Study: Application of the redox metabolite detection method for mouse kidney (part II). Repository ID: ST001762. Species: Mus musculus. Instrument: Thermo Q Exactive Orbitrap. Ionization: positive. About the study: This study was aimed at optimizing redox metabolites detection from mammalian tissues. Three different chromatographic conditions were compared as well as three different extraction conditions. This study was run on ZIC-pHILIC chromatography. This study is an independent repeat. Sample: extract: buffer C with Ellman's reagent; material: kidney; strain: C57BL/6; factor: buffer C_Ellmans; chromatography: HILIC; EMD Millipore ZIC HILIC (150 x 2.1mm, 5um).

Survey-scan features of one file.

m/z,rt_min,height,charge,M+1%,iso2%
428.037,10.01,8.3e6,1,11,2
450.019,10.05,8.1e5,1,11,-
335.064,10.08,1.3e6,1,12,-
325.043,10.12,3.5e6,1,10,2
300.084,10.12,1.6e6,1,12,-
245.113,10.12,8.7e5,1,12,-
276.119,10.16,2.6e7,1,11,1
205.082,10.16,1.3e7,1,7,1
489.115,10.16,8.3e6,1,16,3
608.089,10.16,3.6e6,1,19,5
298.052,10.16,2.4e6,1,9,10
204.087,10.16,1.2e6,-,-,-
272.160,10.16,9.5e5,1,16,-
270.100,10.16,9.3e5,-,-,-
210.061,10.16,8.0e5,-,-,-
630.072,10.16,8.0e5,1,23,-
420.163,10.19,9.3e5,1,12,-
166.071,10.23,7.4e6,1,6,-
176.067,10.23,1.4e6,1,7,-
319.125,10.23,1.1e6,1,12,-
273.119,10.23,9.5e5,1,10,-
353.112,10.23,9.2e5,1,10,-
462.129,10.27,4.6e6,1,18,3
341.107,10.27,9.4e5,1,12,-
191.066,10.27,7.0e5,-,-,-
244.093,10.30,8.5e5,1,9,-
261.144,10.34,1.3e6,-,-,-
371.036,10.37,1.8e6,1,9,-
349.054,10.41,8.1e6,1,10,2
241.031,10.41,2.6e6,1,6,-
137.046,10.41,1.4e6,1,6,4
235.092,10.41,8.1e5,1,9,-
283.140,10.41,7.2e5,-,-,-
277.139,10.45,7.9e5,1,12,-
289.150,10.45,7.2e5,-,-,-
490.074,10.48,8.1e5,1,13,-
262.140,10.52,3.6e6,1,11,-
142.026,10.56,1.0e7,1,2,1
283.045,10.56,2.7e6,1,5,-
164.008,10.56,1.7e6,-,-,-
305.027,10.56,1.3e6,1,5,-
338.076,10.66,3.9e6,1,9,2
290.134,10.81,5.4e6,1,11,1
104.107,10.81,4.1e6,-,-,-
276.155,10.81,8.4e5,1,10,-
268.102,10.81,7.6e5,1,8,-
219.134,10.85,2.0e6,1,11,-
247.140,10.85,9.5e5,1,11,-
324.059,10.85,8.3e5,1,10,-
231.011,10.88,5.5e6,1,6,2
203.053,10.88,3.7e6,1,6,-
447.068,10.88,2.1e6,1,14,3
383.116,10.88,2.0e6,1,13,-
305.145,10.88,1.5e6,1,12,-
257.089,10.88,1.0e6,1,8,-
198.097,10.88,9.6e5,1,6,-
226.056,10.88,8.1e5,1,6,-
319.197,10.88,7.5e5,1,14,-
104.107,10.92,1.9e7,-,-,-
389.132,10.92,2.6e6,1,15,2
285.121,10.92,1.2e6,1,10,-
246.985,10.92,9.2e5,1,7,8
252.993,10.92,7.1e5,-,-,-
291.155,10.95,1.3e6,1,13,-
289.187,10.95,1.0e6,1,13,-
275.160,10.95,9.4e5,1,12,-
104.107,10.99,4.8e7,-,-,-
405.009,10.99,1.7e6,1,12,-
319.161,10.99,1.3e6,1,13,-
584.089,10.99,9.7e5,1,18,7
253.118,11.03,8.9e5,1,13,-
276.119,11.06,7.2e5,1,14,-
484.117,11.10,1.8e6,1,19,8
358.113,11.13,1.1e7,1,16,3
405.162,11.13,6.8e5,1,18,-
104.107,11.17,9.6e7,-,-,-
364.065,11.17,1.2e7,1,9,2
380.095,11.17,3.8e6,1,17,3
386.047,11.17,2.1e6,1,10,-
291.130,11.17,2.0e6,1,10,7
396.069,11.17,1.2e6,1,14,7
105.110,11.24,6.8e6,1,5,-
372.545,11.24,1.0e6,-,-,-
104.111,11.24,8.2e5,-,-,-
277.150,11.24,6.9e5,-,-,-
744.083,11.26,3.5e6,1,22,9
277.103,11.31,2.4e7,1,11,2
427.095,11.31,4.3e6,1,14,8
123.055,11.31,2.0e6,1,7,-
205.118,11.31,1.5e6,1,11,-
449.077,11.31,8.2e5,1,15,6
299.085,11.35,9.1e5,1,11,9
243.074,11.42,9.9e6,1,7,1
265.056,11.46,2.5e6,1,6,-
311.102,11.53,1.8e6,1,9,5
175.144,11.71,9.1e5,1,7,-
613.160,11.82,1.0e6,1,26,9
142.939,11.89,6.9e5,-,-,-
203.150,12.04,2.1e6,1,9,-
243.965,12.18,8.7e5,1,7,4
206.152,12.26,6.9e5,-,-,-
298.187,12.51,9.4e5,1,13,-
405.009,12.77,1.9e6,1,11,2
603.024,12.77,1.0e6,1,17,6
189.160,12.80,7.2e6,1,10,-
598.068,12.80,1.8e6,1,18,5
116.071,12.87,1.1e6,1,6,-
133.097,12.87,9.5e5,1,6,-
191.139,12.98,8.6e5,-,-,-
161.128,13.42,1.7e6,-,-,-
325.160,13.67,7.0e5,1,13,-
147.113,14.10,8.1e6,1,7,-
130.086,14.10,2.4e6,1,6,-
155.127,14.10,6.8e5,-,-,-
258.110,14.20,1.2e6,-,-,-
246.181,14.30,3.3e6,1,12,1
175.119,14.43,6.6e6,-,-,-
137.071,14.53,9.3e5,1,9,-
175.119,14.78,3.1e7,1,7,-
185.127,14.78,4.1e6,-,-,-
399.251,17.80,7.6e5,-,-,-
168.946,19.49,4.3e6,-,-,-
486.839,19.59,1.1e6,-,-,-
446.846,19.62,2.1e6,-,-,-
552.811,19.62,1.2e6,1,7,4
424.864,19.62,1.1e6,-,-,-
402.882,19.62,1.0e6,-,-,-
128.953,19.77,3.4e7,1,1,1
234.918,19.77,9.2e6,1,2,1
168.946,19.77,6.0e6,1,1,1
274.910,19.77,6.0e6,1,2,2
340.882,19.77,3.4e6,1,4,-
380.874,19.77,2.3e6,1,4,-
318.900,19.77,1.9e6,1,4,2
296.918,19.77,1.3e6,1,4,-
290.884,20.06,1.1e6,-,-,-
356.856,20.06,7.0e5,-,-,-
250.891,20.09,1.5e6,1,2,7
160.901,20.09,1.3e6,-,-,-
144.927,20.11,3.8e6,1,1,7
184.920,20.11,8.9e5,-,-,-
306.858,20.14,6.9e5,-,-,-
266.865,20.16,1.0e6,-,-,-
200.894,20.21,7.8e5,-,-,-
282.839,20.24,1.1e6,-,-,-
160.901,20.26,3.7e6,-,-,-
216.868,20.34,8.2e5,-,-,-
298.813,20.36,1.2e6,-,-,-
160.901,20.51,2.7e6,-,-,-
176.875,20.56,6.4e6,1,1,22
94.930,20.56,1.6e6,-,-,-
314.787,20.59,9.9e5,-,-,-
160.901,20.76,2.5e6,-,-,-
